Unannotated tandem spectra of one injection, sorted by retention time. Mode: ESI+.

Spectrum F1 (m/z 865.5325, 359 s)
mz         I(rel)
80.949     8
82.945     5
337.274    12
341.317    4
357.281    5
437.266    14
438.267    6
460.280    5
473.240    100
474.245    17
475.236    42
516.249    5

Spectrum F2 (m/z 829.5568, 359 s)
mz         I(rel)
184.073    27
415.285    5
437.190    19
437.265    100
438.204    5
438.268    24
829.547    6

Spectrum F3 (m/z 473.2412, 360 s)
mz         I(rel)
80.948     100
82.944     26
234.894    10
251.044    13
307.110    11
413.235    21
415.281    30
416.286    14
431.242    26
431.282    9
437.132    10
437.264    54
438.268    13
449.257    20

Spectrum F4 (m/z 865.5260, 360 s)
mz         I(rel)
80.948     21
82.944     5
197.133    5
337.281    6
437.264    30
438.270    6
442.814    5
469.927    5
473.240    100
474.243    21
475.236    47
822.364    4

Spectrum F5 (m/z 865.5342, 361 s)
mz         I(rel)
80.947     15
187.147    5
204.080    6
437.262    23
438.266    7
473.162    7
473.240    100
474.246    19
475.240    35
475.306    5
483.238    5
589.015    6
806.603    6
823.547    11

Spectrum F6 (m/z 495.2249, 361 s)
mz         I(rel)
136.061    13
149.059    13
159.086    12
184.067    24
196.138    13
206.927    13
352.181    11
380.330    10
395.193    11
437.268    100
438.272    11
449.260    25
477.310    11
485.269    11

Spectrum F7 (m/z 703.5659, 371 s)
mz         I(rel)
83.062     8
156.986    5
184.072    100
185.081    12
226.952    12
281.036    8
354.982    6
362.936    7
439.011    6
478.771    6
490.904    6
498.253    7
500.155    5
558.959    5

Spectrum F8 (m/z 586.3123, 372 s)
mz         I(rel)
86.095     14
104.105    31
133.067    9
146.983    25
175.041    9
248.939    12
250.889    13
270.981    9
279.113    9
357.014    9
459.249    100
518.318    31
519.327    10
521.028    11

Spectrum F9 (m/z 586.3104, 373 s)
mz         I(rel)
95.083     8
104.106    23
164.930    9
175.031    8
191.104    10
226.957    14
317.058    9
437.200    11
459.249    100
460.240    13
460.280    8
461.258    15
518.329    14
518.958    8

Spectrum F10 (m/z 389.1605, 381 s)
mz         I(rel)
91.053     46
149.025    10
163.026    12
211.023    20
229.037    49
247.046    100
248.044    29
287.052    38
288.053    16
305.070    20
306.068    12
323.081    18
325.059    18
339.093    12

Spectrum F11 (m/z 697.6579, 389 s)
mz         I(rel)
90.978     8
184.074    34
264.267    6
269.060    5
287.028    6
343.222    5
360.325    100
361.333    27
383.264    5
408.208    5
469.110    5
498.927    5
585.200    5
694.376    5

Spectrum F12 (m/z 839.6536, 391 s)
mz         I(rel)
184.073    100
200.954    11
226.953    12
653.598    9
654.613    12
655.611    8
656.596    53
657.603    24
776.607    8
778.603    10
780.592    68
781.596    50
836.661    6
839.664    39

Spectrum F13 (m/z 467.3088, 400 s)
mz         I(rel)
128.953    8
167.996    14
206.895    11
213.237    8
225.062    9
227.138    11
285.041    18
305.046    8
397.305    11
400.295    9
429.304    9
448.277    9
465.240    14
467.311    100

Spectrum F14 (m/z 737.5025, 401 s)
mz         I(rel)
158.967    4
184.072    100
185.074    8
186.078    5
336.925    4
682.483    8
734.561    5
737.503    55

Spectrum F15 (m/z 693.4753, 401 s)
mz         I(rel)
90.976     6
125.001    5
154.085    4
184.074    22
195.109    3
200.948    3
216.926    8
264.266    4
487.062    4
526.326    4
602.349    4
611.360    4
649.528    4
693.479    100

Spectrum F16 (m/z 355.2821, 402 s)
mz         I(rel)
85.102     7
93.070     8
105.051    10
107.082    11
132.055    7
133.067    7
139.070    11
139.097    8
149.132    9
157.109    7
182.105    9
184.079    9
213.165    8
355.280    100

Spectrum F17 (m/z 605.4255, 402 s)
mz         I(rel)
90.973     2
118.970    3
121.103    3
158.968    3
160.127    3
177.121    2
184.886    2
200.953    21
207.179    2
326.218    2
435.232    2
603.359    2
603.407    2
605.423    100

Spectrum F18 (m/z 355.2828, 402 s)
mz         I(rel)
86.095     9
90.976     9
95.017     9
101.043    9
113.041    8
121.098    10
135.117    10
167.107    9
173.134    10
184.074    11
297.258    8
353.189    8
353.348    10
355.281    100

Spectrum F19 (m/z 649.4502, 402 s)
mz         I(rel)
99.077     4
174.953    5
205.144    4
242.849    4
264.239    4
264.272    20
265.274    9
282.272    10
301.225    4
379.161    5
379.743    6
483.254    5
614.618    6
649.450    100

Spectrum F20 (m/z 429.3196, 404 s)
mz         I(rel)
90.977     100
158.964    21
184.892    4
429.318    92

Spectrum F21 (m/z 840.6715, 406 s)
mz         I(rel)
86.096     9
184.073    100
226.951    16
362.930    6
654.617    10
656.597    50
657.597    25
658.600    7
778.603    9
780.592    59
781.589    25
782.589    8
837.704    5
840.659    24

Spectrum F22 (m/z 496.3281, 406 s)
mz         I(rel)
83.059     8
90.977     15
96.079     5
158.963    50
184.073    9
185.076    5
202.899    5
226.876    6
226.950    50
406.335    8
451.346    9
455.281    7
493.374    7
496.328    100

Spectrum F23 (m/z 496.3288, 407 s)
mz         I(rel)
83.059     12
90.978     30
104.105    20
158.964    62
184.071    14
226.954    42
241.265    9
433.346    11
451.320    13
493.223    9
493.384    12
494.284    12
494.471    9
496.331    100

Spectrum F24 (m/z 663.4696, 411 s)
mz         I(rel)
82.062     11
161.131    10
200.956    11
226.952    32
262.255    11
264.931    10
305.167    10
320.860    10
387.102    10
437.212    15
551.339    12
655.371    10
661.636    14
663.471    100

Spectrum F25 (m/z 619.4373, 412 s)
mz         I(rel)
226.944    15
331.953    31
346.221    12
371.973    13
393.973    28
411.983    12
415.977    23
475.982    11
477.984    28
480.964    11
540.009    88
558.016    18
617.047    12
619.444    100

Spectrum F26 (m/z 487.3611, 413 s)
mz         I(rel)
80.952     7
83.061     4
90.977     11
190.027    4
226.877    4
226.969    4
354.800    5
359.110    5
419.005    6
474.949    4
485.129    8
485.350    5
485.385    7
487.360    100

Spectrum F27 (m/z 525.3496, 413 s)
mz         I(rel)
155.084    4
184.071    9
184.889    9
252.876    15
264.269    9
265.270    3
283.268    5
341.305    6
504.521    4
505.525    5
519.497    4
522.590    7
523.346    4
525.351    100

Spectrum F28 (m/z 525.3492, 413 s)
mz         I(rel)
184.077    15
184.893    7
200.963    6
252.876    14
265.274    8
267.276    6
320.866    11
341.305    10
409.214    6
486.431    6
489.197    7
522.597    19
523.607    8
525.347    100

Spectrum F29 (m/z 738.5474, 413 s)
mz         I(rel)
86.094     11
146.982    6
184.074    47
185.081    6
200.949    7
225.226    6
226.946    5
264.927    6
558.490    15
682.476    18
683.489    11
735.577    6
736.481    6
738.548    100

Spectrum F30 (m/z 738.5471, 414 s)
mz         I(rel)
146.981    2
184.073    22
185.077    6
200.957    3
264.920    3
484.308    3
558.487    5
559.487    2
601.512    3
673.484    2
682.469    6
683.499    3
736.488    3
738.548    100

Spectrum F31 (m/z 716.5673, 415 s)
mz         I(rel)
184.075    54
252.270    39
264.269    100
265.271    17
272.260    5
282.280    16
506.491    7
507.491    5
518.490    21
519.498    8
520.504    5
536.505    15
537.506    8
575.506    5

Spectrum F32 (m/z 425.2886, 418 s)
mz         I(rel)
90.975     26
123.049    28
158.962    31
159.020    24
179.101    24
184.887    83
191.099    24
201.123    24
264.266    26
281.172    30
315.120    59
422.161    25
422.385    25
425.291    100

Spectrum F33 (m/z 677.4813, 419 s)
mz         I(rel)
90.975     3
138.058    3
184.074    9
200.954    44
202.960    3
226.949    3
264.273    7
282.282    4
336.924    4
673.600    3
674.514    3
674.675    3
675.533    3
677.480    100

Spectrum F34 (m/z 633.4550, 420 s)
mz         I(rel)
90.975     5
117.076    2
158.963    13
226.872    2
226.951    21
294.859    4
295.141    2
362.929    2
363.860    3
576.493    4
577.499    4
630.532    3
631.463    3
633.454    100

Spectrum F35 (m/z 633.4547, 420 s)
mz         I(rel)
90.979     11
158.963    30
190.924    3
226.877    3
226.951    44
252.265    3
264.267    10
283.279    3
294.862    5
341.301    3
362.791    4
366.984    3
599.628    3
633.454    100

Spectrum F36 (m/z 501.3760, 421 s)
mz         I(rel)
90.977     14
92.977     1
144.080    1
153.056    1
158.964    10
184.890    4
207.125    1
226.951    8
240.238    2
252.872    3
320.869    2
436.240    2
496.817    1
501.376    100

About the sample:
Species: Cutibacterium acnes
Instrument: maXis
This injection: medium: fecal culture medium with bile salts; material: bacterial culture; time: 72 h anaerobic incubation; strain: Propionibacterium acnes HL059PA2; method: polar C18 reverse phase, positive ESI, maXis Q-ToF; extract: methanol
Project: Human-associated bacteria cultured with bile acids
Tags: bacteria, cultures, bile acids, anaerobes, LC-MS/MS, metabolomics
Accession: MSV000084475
